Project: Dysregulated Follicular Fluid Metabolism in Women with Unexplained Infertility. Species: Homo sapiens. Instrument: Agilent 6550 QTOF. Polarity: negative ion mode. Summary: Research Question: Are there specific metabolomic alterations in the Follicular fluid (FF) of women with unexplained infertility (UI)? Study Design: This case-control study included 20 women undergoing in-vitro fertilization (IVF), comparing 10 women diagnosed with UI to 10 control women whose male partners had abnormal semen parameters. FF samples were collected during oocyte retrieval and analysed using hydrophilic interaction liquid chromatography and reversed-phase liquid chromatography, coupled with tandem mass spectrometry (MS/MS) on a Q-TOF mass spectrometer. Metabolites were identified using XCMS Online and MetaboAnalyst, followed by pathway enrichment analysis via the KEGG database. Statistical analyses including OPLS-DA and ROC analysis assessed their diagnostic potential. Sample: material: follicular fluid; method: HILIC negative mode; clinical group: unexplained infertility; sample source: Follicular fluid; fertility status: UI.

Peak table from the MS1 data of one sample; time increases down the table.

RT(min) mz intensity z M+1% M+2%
14.31 489.1535 6.9e2 - - -
14.31 277.0474 6.6e2 - - -
14.31 222.0572 6.5e2 - - -
14.31 219.0443 5.7e2 - - -
14.31 101.0214 5.5e2 - - -
14.31 270.9362 4.9e2 - - -
14.31 209.0252 4.4e2 - - -
14.33 573.2657 1.1e3 - - -
14.33 250.0696 8.7e2 - - -
14.33 138.8570 4.3e2 - - -
14.33 177.9065 4.3e2 - - -
14.40 237.0570 1.9e3 - - -
14.40 108.0426 1.3e3 - - -
14.40 402.1328 1.1e3 - - -
14.40 187.0685 7.0e2 - - -
14.40 207.0437 6.4e2 - - -
14.40 245.0918 6.3e2 - - -
14.40 162.0371 5.1e2 - - -
14.40 501.1729 5.0e2 - - -
14.40 318.0566 4.6e2 - - -
14.40 203.0511 4.2e2 - - -
14.41 239.0724 1.7e3 - - -
14.41 297.0773 1.1e3 - - -
14.41 443.0930 9.5e2 - - -
14.41 351.0886 7.9e2 - - -
14.41 275.0447 7.9e2 - - -
14.41 471.1605 6.4e2 - - -
14.41 310.0895 4.9e2 - - -
14.41 419.0771 4.5e2 - - -
14.46 289.0634 7.7e2 - - -
14.46 361.0963 7.6e2 - - -
14.46 263.1018 4.6e2 - - -
14.46 332.1055 4.4e2 - - -
14.49 389.1107 1.2e3 - - -
14.49 146.0221 9.8e2 - - -
14.49 122.0221 5.4e2 - - -
14.49 283.0616 5.3e2 - - -
14.49 126.0177 5.1e2 - - -
14.49 203.7945 4.7e2 - - -
14.51 277.0511 6.6e2 - - -
